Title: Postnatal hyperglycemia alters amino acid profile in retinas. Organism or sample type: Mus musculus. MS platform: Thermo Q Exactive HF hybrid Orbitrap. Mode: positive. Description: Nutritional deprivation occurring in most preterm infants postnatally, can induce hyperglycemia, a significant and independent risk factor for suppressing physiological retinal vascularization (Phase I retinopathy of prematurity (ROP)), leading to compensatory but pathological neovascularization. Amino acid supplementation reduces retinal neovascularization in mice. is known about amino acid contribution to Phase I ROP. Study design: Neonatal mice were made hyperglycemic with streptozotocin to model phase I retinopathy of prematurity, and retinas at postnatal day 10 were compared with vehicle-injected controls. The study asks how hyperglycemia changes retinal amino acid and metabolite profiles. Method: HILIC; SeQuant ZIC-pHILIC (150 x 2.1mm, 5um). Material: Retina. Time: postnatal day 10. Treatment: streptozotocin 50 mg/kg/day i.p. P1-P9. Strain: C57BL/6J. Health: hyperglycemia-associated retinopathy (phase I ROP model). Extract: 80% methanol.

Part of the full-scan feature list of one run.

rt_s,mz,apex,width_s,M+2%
395,251.1021,5.6e4,19,-
395,242.0063,5.5e4,16,-
395,115.1232,4.1e4,25,-
395,220.0246,4.1e4,16,-
395,186.1121,3.9e4,19,-
395,217.1179,3.9e4,11,-
397,298.1140,4.8e5,20,-
397,317.0172,7.4e4,13,-
397,320.0959,7.1e4,15,-
397,154.0610,6.9e4,19,-
397,252.0894,4.0e4,18,-
398,267.0581,5.0e5,16,-
398,300.1201,1.7e5,20,-
398,141.0951,1.3e5,15,-
398,322.1019,1.2e5,15,-
398,110.0716,5.1e4,49,-
398,241.2211,4.2e4,13,-
400,120.1043,2.3e5,6,-
400,181.0525,2.1e5,21,-
400,133.0688,1.1e5,29,-
400,250.1041,7.6e4,22,-
400,410.1551,7.4e4,15,-
400,468.0657,4.7e4,14,-
401,137.0162,4.9e5,6,-
401,72.0450,5.6e4,21,-
403,152.0374,1.8e5,19,-
403,141.0358,1.5e5,19,-
403,188.0679,1.2e5,15,-
403,192.0684,9.3e4,16,-
403,214.0640,8.5e4,23,-
403,269.0738,7.2e4,16,-
403,102.0468,4.4e4,16,-
403,404.2172,3.9e4,14,-
403,166.6797,3.8e4,9,-
404,107.0495,4.6e5,14,-
404,120.1050,4.0e5,11,-
404,330.0591,3.7e5,22,-
404,158.1173,3.3e5,18,-
404,205.0637,2.1e5,21,-
404,176.0716,1.7e5,10,-
404,331.1647,1.7e5,15,-
404,176.1561,1.6e5,18,-
404,377.1736,1.5e5,22,-
404,194.0842,1.1e5,34,-
404,244.0630,9.5e4,15,-
404,212.1507,8.3e4,22,-
404,449.0091,7.3e4,18,-
404,242.1512,6.0e4,18,-
404,70.0658,6.0e4,7,-
404,519.1134,6.0e4,15,-
404,175.1161,5.1e4,7,-
404,302.1705,4.4e4,16,-
404,241.0872,4.3e4,9,-
404,241.2229,4.1e4,19,-
406,131.0492,5.0e5,9,-
406,120.0573,4.3e5,16,-
406,167.0834,3.2e5,19,25
406,454.1191,2.7e5,18,-
406,210.0497,1.6e5,26,-
406,294.1541,1.5e5,30,-
406,251.1244,1.3e5,12,-
406,403.0968,9.8e4,11,-
406,113.1076,8.5e4,27,-
406,172.1158,8.3e4,50,-
406,148.0391,7.5e4,16,-
406,301.1388,7.1e4,7,-
406,72.0814,6.6e4,76,-
406,121.0649,5.9e4,14,-
406,124.0854,5.9e4,13,-
406,301.1708,5.3e4,34,-
406,188.0316,5.0e4,13,-
406,464.1466,4.0e4,11,-
406,247.0919,3.9e4,20,-
407,120.1040,3.0e5,14,-
407,166.2021,2.0e5,10,-
407,91.0547,1.6e5,12,-
407,227.1386,1.2e5,52,-
407,217.1397,8.8e4,16,-
407,212.0392,8.4e4,32,-
407,140.0792,8.3e4,18,-
407,182.0478,7.1e4,44,-
407,105.0662,5.9e4,11,-
407,120.1523,5.8e4,12,-
407,105.0702,5.5e4,17,-
407,161.1070,5.4e4,9,-
407,129.0780,4.9e4,16,-
407,133.8399,4.5e4,7,-
407,213.0941,3.7e4,12,-
408,149.0596,4.6e5,19,-
408,128.1013,2.3e5,17,-
408,190.0858,2.1e5,17,-
408,331.1281,1.6e5,11,-
408,231.1698,1.2e5,19,-
408,121.0780,1.1e5,19,-
408,114.0728,8.5e4,7,-
408,119.0731,6.5e4,13,-
408,158.0896,6.4e4,13,-
408,226.1904,5.2e4,29,-
408,108.0528,5.2e4,12,-
408,257.0583,5.1e4,16,-
408,461.6163,4.7e4,24,-
408,186.9349,4.6e4,21,-
408,628.3095,4.4e4,32,-
410,303.1215,3.9e5,13,-
410,137.1325,3.2e5,10,-
410,311.1480,2.6e5,14,-
410,136.9881,2.6e5,8,-
410,111.0813,2.2e5,16,-
410,149.0230,1.8e5,22,-
410,137.1341,1.4e5,18,-
410,176.9995,1.0e5,24,-
410,138.0292,6.9e4,19,-
410,152.1071,6.2e4,17,-
410,276.1433,4.6e4,12,-
410,100.5294,4.1e4,18,-
410,240.0321,4.1e4,16,-
410,93.0704,4.0e4,19,-
411,148.0753,9.5e4,16,-
411,163.0791,5.6e4,17,-
411,115.4031,4.6e4,21,-
411,374.1052,4.1e4,25,-
411,297.1527,4.0e4,17,-
413,246.1331,2.8e5,19,-
413,158.9909,2.1e5,13,-
413,252.1224,1.9e5,23,-
413,302.0286,1.8e5,11,-
413,166.1627,1.1e5,21,-
413,294.9733,1.1e5,15,-
413,466.0978,7.2e4,14,-
413,628.3188,6.8e4,10,-
413,313.1487,6.4e4,14,-
413,178.1174,6.4e4,22,-
413,353.4252,4.8e4,23,-
413,312.0427,4.4e4,19,-
413,213.0944,4.2e4,16,-
413,232.0632,3.9e4,28,-
413,103.0357,3.8e4,14,-
414,370.1149,1.7e5,22,-
414,137.0703,1.3e5,18,-
414,148.0392,1.1e5,15,-
414,136.6057,8.4e4,20,-
414,137.2395,6.4e4,13,-
414,138.0136,6.2e4,17,-
414,157.0770,5.9e4,19,-
414,138.0299,5.7e4,20,-
414,133.8409,4.7e4,10,-
414,461.6227,4.6e4,10,-
416,137.1031,3.6e5,10,-
416,302.2205,1.5e5,18,-
416,136.6028,1.2e5,16,-
416,137.4899,1.1e5,11,-
416,137.4874,8.4e4,23,-
416,137.1576,8.1e4,15,-
416,138.0718,6.1e4,13,-
416,226.1932,5.6e4,14,-
416,136.9481,5.0e4,12,-
416,88.3566,5.0e4,9,-
416,212.1510,4.7e4,16,-
416,262.1157,4.0e4,13,-
417,119.0354,4.1e5,20,-
417,166.0490,3.2e5,17,-
417,311.0394,2.9e5,20,-
417,160.0246,2.0e5,28,-
417,159.0640,1.9e5,21,-
417,94.0405,1.8e5,19,-
417,160.0615,1.1e5,19,-
417,567.1430,1.0e5,12,-
417,135.0665,8.1e4,10,-
417,231.0971,7.7e4,19,-
417,352.1229,7.1e4,20,-
417,876.1167,6.7e4,21,-
417,904.7672,5.6e4,28,-
417,279.2487,4.8e4,27,-
417,346.0883,4.0e4,7,-
418,296.0628,3.5e5,19,-
418,274.0808,1.8e5,18,-
418,120.0658,1.0e5,20,-
418,222.8023,1.0e5,9,-
418,239.9936,9.5e4,22,-
418,307.1506,9.2e4,22,-
418,136.0372,7.3e4,17,-
418,130.9667,5.7e4,26,-
418,339.3448,5.1e4,7,-
418,380.1013,3.9e4,15,-
418,876.5186,3.9e4,12,-
420,136.9577,5.0e5,7,-
420,137.1326,4.2e5,8,-
420,317.0475,1.9e5,14,-
420,158.9920,1.7e5,10,-
420,294.9760,9.7e4,10,-
420,201.0572,8.7e4,27,-
420,146.0267,5.8e4,14,-
420,155.0753,5.8e4,14,-
421,164.0374,1.5e5,17,-
421,183.1854,4.3e4,22,-
421,362.0855,3.9e4,7,-
422,259.1470,1.1e5,17,-
422,137.4904,1.0e5,7,-
422,241.9917,4.3e4,18,-
423,148.0604,9.9e4,15,-
423,145.9851,7.6e4,14,-
423,128.0707,4.7e4,12,-
423,160.0389,3.9e4,10,-
425,136.9879,1.8e5,7,-
425,128.9537,1.4e5,5,-
425,386.1177,1.2e5,18,-
425,401.2501,8.4e4,16,-
425,137.2394,6.0e4,9,-
425,223.0743,4.5e4,18,-
425,176.0914,3.7e4,6,-
425,236.1491,3.6e4,19,-
426,269.1238,2.4e5,15,-
426,203.1022,1.5e5,15,-
426,262.1103,1.1e5,18,-
426,202.9911,9.7e4,11,-
426,186.1121,8.5e4,17,-
426,244.1109,7.5e4,22,-
426,162.0217,5.5e4,10,-
426,206.0445,5.3e4,17,-
426,136.9345,5.3e4,11,-
426,98.0718,4.1e4,22,-
427,172.0965,2.8e5,23,-
427,206.1019,2.5e5,15,24
427,137.1618,6.8e4,4,-
427,136.6055,5.0e4,4,-
427,113.0478,4.0e4,14,-
427,200.1277,3.7e4,18,-
428,158.9906,1.1e5,7,-
428,201.1230,5.0e4,11,-
428,112.0293,4.7e4,12,-
428,136.9303,3.9e4,7,-
430,128.9537,2.4e5,8,-
430,197.0778,1.6e5,9,-
430,159.0649,4.7e4,9,-
430,158.0810,4.4e4,17,-
431,139.0975,2.5e5,15,-
431,137.0180,1.8e5,5,-
431,136.0620,1.4e5,22,-
431,233.9143,5.1e4,25,93
431,228.0839,4.6e4,18,-
431,262.2406,3.9e4,15,-
432,250.0793,7.9e4,23,-
432,216.0580,5.2e4,8,-
433,275.1570,2.1e5,14,-
433,286.0892,6.3e4,12,-
433,76.0400,6.1e4,19,-
433,455.1879,5.8e4,15,-
435,124.0870,3.6e5,20,-
435,168.0765,3.3e5,15,-
435,132.1290,2.4e5,8,-
435,176.0655,1.2e5,9,-
435,269.1431,1.1e5,17,-
435,105.0427,5.4e4,28,-
435,118.0501,5.2e4,18,-
436,121.0479,2.5e5,5,-
436,188.1278,1.0e5,17,-
436,86.0824,6.1e4,18,-
436,83.0222,4.2e4,16,-
438,427.1081,4.6e5,12,-
438,132.0743,3.2e5,5,-
438,107.9672,1.8e5,11,-
438,258.1080,6.9e4,17,-
438,231.0736,4.4e4,12,-
438,193.0945,4.2e4,13,-
438,313.0513,3.8e4,10,-
439,121.0958,2.9e5,12,-
440,132.1294,3.6e5,13,-
440,209.0915,2.9e5,18,-
440,308.0467,5.6e4,14,-
440,239.1022,5.1e4,24,-
440,103.0636,3.8e4,15,-
440,148.9931,3.7e4,11,-
441,132.0749,3.3e5,17,-
441,376.0471,2.8e5,10,-
441,87.1003,2.8e5,21,-
441,241.0789,2.2e5,12,-
441,133.0990,1.2e5,40,-
441,86.0828,7.2e4,17,-
441,221.0917,6.9e4,16,-
441,139.0899,6.9e4,15,-
441,188.1642,6.4e4,29,-
441,292.0666,6.4e4,14,-
441,496.1787,4.6e4,8,-
441,370.2329,4.2e4,11,-
441,91.1074,4.1e4,14,-
441,255.0945,3.7e4,12,-
443,122.0692,3.8e5,15,-
443,138.1156,2.7e5,18,-
443,243.1698,1.9e5,17,-
443,134.1061,1.3e5,17,-
443,78.0668,7.6e4,17,-
443,202.2274,4.4e4,24,-
443,290.9805,4.1e4,5,-
444,132.0743,4.0e5,18,-
444,644.1283,1.3e5,9,-
444,509.1600,1.2e5,10,-
444,139.0887,8.7e4,12,-
444,145.1052,5.3e4,18,-
444,279.0929,3.7e4,16,-
446,121.0965,3.3e5,13,-
446,139.1483,7.8e4,9,-
446,86.1112,6.5e4,17,-
446,477.1729,6.1e4,12,-
446,102.0850,5.8e4,14,-
446,110.0716,5.7e4,18,-
447,413.1412,9.9e4,13,-
447,113.1076,8.2e4,36,-
447,180.1454,7.9e4,16,-
447,333.0990,5.4e4,14,-
447,132.0189,4.6e4,13,-
447,120.9994,4.1e4,11,-
447,174.1276,3.7e4,27,-
449,204.2806,3.8e5,12,-
449,173.1282,3.4e5,17,-
449,103.0699,1.4e5,19,-
449,203.9108,1.0e5,7,-
449,181.0393,4.1e4,25,-
449,121.1444,3.9e4,8,-
450,186.0870,3.6e5,18,-
450,86.0323,1.3e5,16,-
450,329.1202,9.8e4,12,-
450,827.2319,6.0e4,9,-
452,136.9874,1.0e5,9,-
452,102.0913,9.1e4,18,-
452,104.1075,5.4e4,6,-
452,136.0636,4.8e4,7,-
453,204.3335,2.1e5,15,-
455,162.1140,3.9e5,13,-
455,203.9205,1.6e5,10,-
455,203.3228,1.5e5,16,-
455,204.9267,1.4e5,19,-
455,206.1016,1.2e5,8,-
455,203.7698,1.1e5,11,-
455,628.3193,9.3e4,8,-
455,84.0813,6.0e4,12,-
456,76.0763,2.9e5,16,-
456,388.1345,1.9e5,12,-
456,204.3259,1.7e5,19,-
456,137.1031,1.7e5,6,-
456,126.0551,1.3e5,15,-
456,186.9340,1.0e5,22,-
456,136.0638,9.8e4,6,-
456,133.8401,8.3e4,33,-
456,78.2662,7.0e4,33,-
456,203.8590,5.7e4,12,-
458,123.0554,4.5e5,21,-
458,372.1508,4.0e5,30,-
458,112.0507,3.3e5,8,-
458,300.1201,2.7e5,12,-
458,233.1127,2.6e5,12,-
458,203.9126,2.3e5,18,-
458,222.8062,2.3e5,14,-
458,168.0897,2.3e5,13,-
458,202.1185,1.8e5,21,-
458,160.0616,1.2e5,6,-
458,805.2490,1.2e5,16,-
458,904.7658,1.2e5,25,-
458,94.0405,1.1e5,21,-
458,130.0765,1.0e5,10,-
458,174.0758,9.9e4,19,-
458,186.1123,9.4e4,16,-
458,88.3549,6.4e4,18,-
458,81.0453,6.2e4,21,-
459,119.0352,3.4e5,17,-
459,204.9315,2.4e5,21,-
459,203.3185,2.4e5,17,-
459,198.1962,1.7e5,44,-
459,239.1055,1.6e5,11,-
459,144.0653,1.5e5,14,-
459,461.6152,1.2e5,32,-
459,157.0759,8.9e4,28,-
459,115.4023,8.4e4,23,-
459,100.5285,6.8e4,28,-
459,268.1034,5.6e4,11,-
461,163.0729,2.6e5,10,-
461,203.3234,1.0e5,7,-
461,268.9283,8.8e4,11,-
462,380.1308,1.8e5,13,-
462,84.0643,1.1e5,296,-
462,628.3111,1.1e5,34,-
462,364.2686,8.8e4,45,-
462,373.1636,8.3e4,7,-
462,357.1877,6.8e4,25,-
462,373.1547,6.5e4,10,-
464,112.0509,4.6e5,13,-
464,102.0553,1.5e5,16,-
464,480.1755,1.4e5,21,-
464,386.1663,1.3e5,6,-
464,279.2482,1.1e5,25,-
464,117.1025,9.6e4,10,-
464,439.1932,8.3e4,18,-
464,69.8114,6.2e4,31,-
465,137.1326,2.7e5,17,-
465,356.1558,2.6e5,13,-
465,136.9579,2.2e5,20,-
465,127.0727,1.7e5,89,-
465,180.1454,1.1e5,7,-
465,628.3019,1.0e5,15,-
465,226.1903,9.3e4,17,-
465,88.3553,8.1e4,33,-
